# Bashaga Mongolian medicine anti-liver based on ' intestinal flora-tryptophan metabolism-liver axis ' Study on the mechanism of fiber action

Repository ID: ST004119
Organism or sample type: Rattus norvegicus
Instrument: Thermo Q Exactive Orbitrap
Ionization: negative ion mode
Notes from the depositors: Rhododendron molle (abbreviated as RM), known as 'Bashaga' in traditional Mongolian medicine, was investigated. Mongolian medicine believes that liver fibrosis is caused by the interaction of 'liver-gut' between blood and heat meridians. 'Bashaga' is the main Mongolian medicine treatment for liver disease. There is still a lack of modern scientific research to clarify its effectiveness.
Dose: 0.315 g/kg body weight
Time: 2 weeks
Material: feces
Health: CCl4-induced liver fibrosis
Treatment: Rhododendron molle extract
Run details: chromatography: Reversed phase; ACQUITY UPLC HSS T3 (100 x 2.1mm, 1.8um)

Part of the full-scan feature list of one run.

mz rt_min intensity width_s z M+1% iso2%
338.270 10.42 3.9e5 11 1 22 -
256.846 10.42 3.1e5 51 - - -
453.395 10.42 2.6e5 47 - - -
386.291 10.42 2.5e5 9 - - -
327.290 10.42 2.1e5 13 1 24 -
475.343 10.42 2.0e5 9 - - -
715.390 10.42 1.8e5 13 - - -
431.316 10.42 1.4e5 19 - - -
184.915 10.42 1.4e5 99 - - -
116.931 10.42 9.7e4 75 - - -
214.859 10.42 7.1e4 34 - - -
323.813 10.42 6.5e4 43 - - -
238.835 10.42 6.4e4 24 - - -
565.359 10.42 6.1e4 11 - - -
157.970 10.42 5.6e4 49 - - -
306.823 10.42 5.1e4 26 - - -
427.178 10.42 4.4e4 6 - - -
477.304 10.42 3.7e4 15 - - -
521.382 10.42 3.6e4 17 - - -
364.981 10.42 3.0e4 28 - - -
378.301 10.46 2.0e5 8 - - -
115.924 10.46 9.2e4 11 - - -
487.273 10.46 6.8e4 17 - - -
359.863 10.46 5.8e4 71 - - -
174.886 10.46 5.6e4 47 - - -
321.043 10.46 5.2e4 34 - - -
316.778 10.46 5.0e4 32 - - -
191.107 10.46 4.6e4 28 - - -
427.850 10.46 4.0e4 26 - - -
300.262 10.46 3.9e4 13 - - -
348.962 10.46 3.2e4 67 - - -
517.075 10.46 3.2e4 15 - - -
251.092 10.46 3.1e4 45 - - -
118.926 10.49 3.5e5 47 - - -
512.135 10.49 2.7e5 6 - - -
327.233 10.49 2.4e5 6 - - -
425.163 10.49 1.4e5 11 - - -
475.251 10.49 1.4e5 13 1 48 -
443.153 10.49 1.2e5 6 - - -
447.348 10.49 1.0e5 11 - - -
